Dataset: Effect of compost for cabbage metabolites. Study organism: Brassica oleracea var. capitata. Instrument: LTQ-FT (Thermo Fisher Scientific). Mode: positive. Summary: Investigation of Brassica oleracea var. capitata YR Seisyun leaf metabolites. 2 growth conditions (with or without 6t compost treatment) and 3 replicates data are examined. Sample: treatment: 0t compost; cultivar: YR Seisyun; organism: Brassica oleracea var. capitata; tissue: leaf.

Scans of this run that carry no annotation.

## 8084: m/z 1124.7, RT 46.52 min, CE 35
994.6;5
995.7;8
1037.6;3
1038.6;3
1065.6;68
1066.6;100
1095.7;3
1096.6;3
1105.8;19
1106.8;22

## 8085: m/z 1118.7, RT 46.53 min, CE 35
394.5;14
539.4;25
554.4;10
613.6;13
655.3;11
720.4;12
784.4;10
798.3;15
809.5;22
822.4;21
829.5;14
859.7;19
897.9;15
960.6;26
962.6;25
1005.9;22
1007.5;24
1034.5;17
1074.7;21
1090.8;22
1091.7;100
1101.7;11

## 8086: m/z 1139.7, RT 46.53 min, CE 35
1010.6;4
1053.8;3
1081.6;100
1111.8;2
1121.6;42

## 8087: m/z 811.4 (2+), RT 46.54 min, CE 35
308.3;3
666.1;15
680.1;51
681.0;8
722.4;8
723.1;7
727.7;4
736.6;100
737.4;19
788.2;18
788.9;5
792.8;3
793.6;8
801.7;7
994.4;4
1065.6;7
1066.6;5
1164.6;14
1165.6;10
1166.7;3
1221.5;6
1222.6;4

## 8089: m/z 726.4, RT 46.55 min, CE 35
262.7;5
277.5;4
371.4;5
445.2;7
467.2;7
515.1;7
559.4;5
586.0;5
597.3;9
608.3;61
609.4;45
610.5;7
613.4;100
614.0;6
627.4;54
628.2;9
679.9;6
681.2;4
684.3;5
689.7;4
707.4;29
708.1;19

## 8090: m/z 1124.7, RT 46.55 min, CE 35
864.6;2
994.6;7
995.6;6
1037.7;3
1038.6;3
1065.6;100
1066.6;86
1095.7;4
1096.7;3
1105.7;23
1106.7;23

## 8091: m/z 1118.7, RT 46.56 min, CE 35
594.2;9
715.7;12
719.4;10
722.5;10
738.5;10
775.6;7
782.2;13
799.3;6
818.9;9
870.0;13
877.4;7
893.6;9
932.7;7
948.8;31
960.2;22
961.5;8
980.9;9
989.4;7
990.3;6
1075.7;10
1090.6;14
1091.7;100

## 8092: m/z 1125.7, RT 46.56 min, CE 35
995.6;5
996.6;7
1038.6;3
1039.6;3
1065.9;10
1066.7;72
1067.6;100
1096.5;3
1097.7;4
1106.6;17
1107.7;28

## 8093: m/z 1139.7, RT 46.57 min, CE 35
1010.6;3
1053.5;3
1081.6;100
1111.6;2
1121.6;42

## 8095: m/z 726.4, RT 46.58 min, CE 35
265.2;5
373.3;5
431.6;6
469.4;5
516.7;8
582.8;7
584.8;8
597.5;9
607.5;5
608.4;47
609.4;35
613.4;100
614.6;16
621.5;7
624.9;6
627.5;54
628.7;16
631.7;9
675.8;5
681.7;6
706.7;7
707.5;33

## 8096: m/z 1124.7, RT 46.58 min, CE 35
994.6;6
995.6;7
1037.6;3
1038.6;4
1065.6;72
1066.6;100
1095.6;3
1096.7;4
1105.6;16
1106.6;24

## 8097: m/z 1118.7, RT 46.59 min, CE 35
637.4;11
701.5;16
749.4;21
779.7;15
780.4;11
784.4;9
785.5;17
833.4;24
850.3;15
877.8;9
910.6;21
913.6;8
946.3;12
948.8;11
977.4;10
993.7;12
1008.7;41
1012.8;16
1013.5;12
1020.3;14
1075.6;9
1091.7;100

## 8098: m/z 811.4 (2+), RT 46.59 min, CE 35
666.2;22
667.0;4
680.1;62
681.1;14
722.7;18
723.5;5
727.9;4
728.5;6
736.3;56
737.0;100
737.9;6
788.2;26
789.0;5
793.6;11
801.8;6
1065.6;10
1066.6;10
1164.6;18
1165.6;22
1166.6;5
1221.6;10
1222.6;8

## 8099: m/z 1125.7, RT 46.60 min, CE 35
995.6;7
996.6;5
1038.7;4
1039.7;3
1066.1;20
1066.7;100
1067.6;77
1096.7;4
1097.7;3
1106.6;27
1107.7;22

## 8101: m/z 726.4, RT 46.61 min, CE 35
431.3;7
444.9;6
472.2;7
514.6;7
525.5;10
533.0;6
596.2;7
597.3;18
608.4;13
609.4;17
610.6;6
612.8;15
613.5;100
614.3;7
627.4;83
628.5;10
683.6;6
696.4;7
698.4;6
707.3;28
708.3;9
716.9;7

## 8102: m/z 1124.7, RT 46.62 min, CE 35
994.6;4
995.7;7
1037.6;2
1038.6;3
1065.6;49
1066.7;100
1095.7;2
1096.7;3
1105.7;13
1106.7;23

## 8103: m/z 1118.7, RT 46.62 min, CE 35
330.0;8
668.7;9
740.7;6
746.2;11
773.4;5
833.6;7
876.6;7
877.4;23
902.4;4
910.5;8
946.6;11
948.5;15
962.7;11
967.0;12
1000.3;14
1008.5;26
1047.6;8
1074.9;17
1088.6;27
1090.1;10
1091.6;100
1101.0;19

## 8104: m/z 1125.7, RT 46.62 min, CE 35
864.6;3
995.7;6
996.6;7
1038.6;3
1039.6;3
1066.0;18
1066.7;89
1067.6;100
1096.6;3
1097.7;5
1106.6;22
1107.7;24

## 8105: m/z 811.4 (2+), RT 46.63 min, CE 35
666.2;12
667.0;4
680.2;46
681.0;8
722.4;6
723.2;10
727.8;5
736.7;100
737.5;18
787.9;10
788.5;18
793.6;7
801.8;5
994.6;3
995.4;3
1065.5;7
1066.5;5
1164.5;16
1165.6;14
1166.7;4
1221.7;6
1222.6;5

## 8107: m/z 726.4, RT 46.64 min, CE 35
263.3;6
284.4;6
334.3;6
447.0;14
473.1;5
595.4;12
608.0;10
609.6;18
613.3;75
614.5;5
627.4;100
628.6;33
631.6;13
632.5;10
635.7;18
640.6;7
653.5;8
665.2;6
695.4;17
707.6;30
708.5;9
709.2;9

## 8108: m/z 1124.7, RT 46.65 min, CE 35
863.4;3
899.6;2
994.7;6
995.6;7
1037.7;3
1038.7;4
1065.7;85
1066.6;100
1095.6;4
1096.7;4
1105.6;21
1106.6;24

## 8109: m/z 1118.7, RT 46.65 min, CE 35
475.4;16
492.3;33
517.6;22
601.2;52
620.4;34
677.5;75
699.6;28
777.5;29
806.6;17
850.2;33
876.6;17
877.7;46
890.6;93
946.5;22
961.7;31
1008.7;58
1061.8;45
1074.9;44
1088.3;61
1090.6;100
1091.7;98
1101.7;31

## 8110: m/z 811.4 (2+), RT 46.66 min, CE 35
665.8;5
666.5;10
680.1;48
681.0;13
722.4;6
723.1;10
727.8;7
728.5;5
736.7;100
737.5;21
788.2;19
789.0;6
793.3;7
802.1;4
994.5;4
1065.5;6
1066.5;7
1164.6;14
1165.6;17
1166.6;5
1221.5;4
1222.6;4

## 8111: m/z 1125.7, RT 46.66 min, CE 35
995.6;6
996.7;5
1038.7;3
1039.7;3
1066.1;20
1066.8;70
1067.7;100
1096.6;3
1097.7;4
1106.6;20
1107.7;26

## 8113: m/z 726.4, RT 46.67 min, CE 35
338.3;6
353.3;6
369.4;12
372.9;7
459.6;12
474.2;6
502.8;11
540.4;6
595.5;6
596.6;10
597.6;6
609.2;14
612.2;11
613.5;100
614.5;24
627.4;88
628.6;8
631.6;7
669.7;6
693.5;5
707.4;27
708.6;19

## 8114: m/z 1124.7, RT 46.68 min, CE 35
994.6;6
995.6;7
1037.6;3
1038.6;4
1065.7;75
1066.6;100
1095.7;3
1096.8;3
1105.7;15
1106.7;23

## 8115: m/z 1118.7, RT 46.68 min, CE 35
391.4;15
539.2;18
580.2;12
588.6;10
596.6;22
640.4;14
656.4;27
691.7;39
763.3;37
776.2;22
862.4;15
866.7;10
877.6;20
895.7;38
912.5;18
916.7;13
960.6;32
999.6;13
1048.3;28
1072.0;15
1091.8;100
1101.3;40

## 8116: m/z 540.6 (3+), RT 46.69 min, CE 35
167.1;46
195.1;14
223.4;21
271.3;15
284.3;18
327.3;28
398.4;20
420.2;14
436.5;45
438.8;26
449.6;19
482.4;32
483.5;37
490.6;21
509.5;26
512.2;32
516.7;18
520.5;20
522.5;49
523.3;100
525.3;32
652.3;15

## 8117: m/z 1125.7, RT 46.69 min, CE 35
995.6;6
996.7;8
1038.6;3
1039.6;4
1066.0;19
1066.8;90
1067.7;100
1097.7;3
1106.6;18
1107.7;27

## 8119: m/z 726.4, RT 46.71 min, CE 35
316.2;5
323.1;4
391.5;5
422.3;5
469.4;4
515.4;5
555.6;4
563.7;7
580.1;4
608.2;33
609.3;31
611.5;5
613.5;100
627.4;44
628.2;16
648.4;7
651.3;4
658.7;5
679.5;4
681.5;4
707.5;16
708.3;11
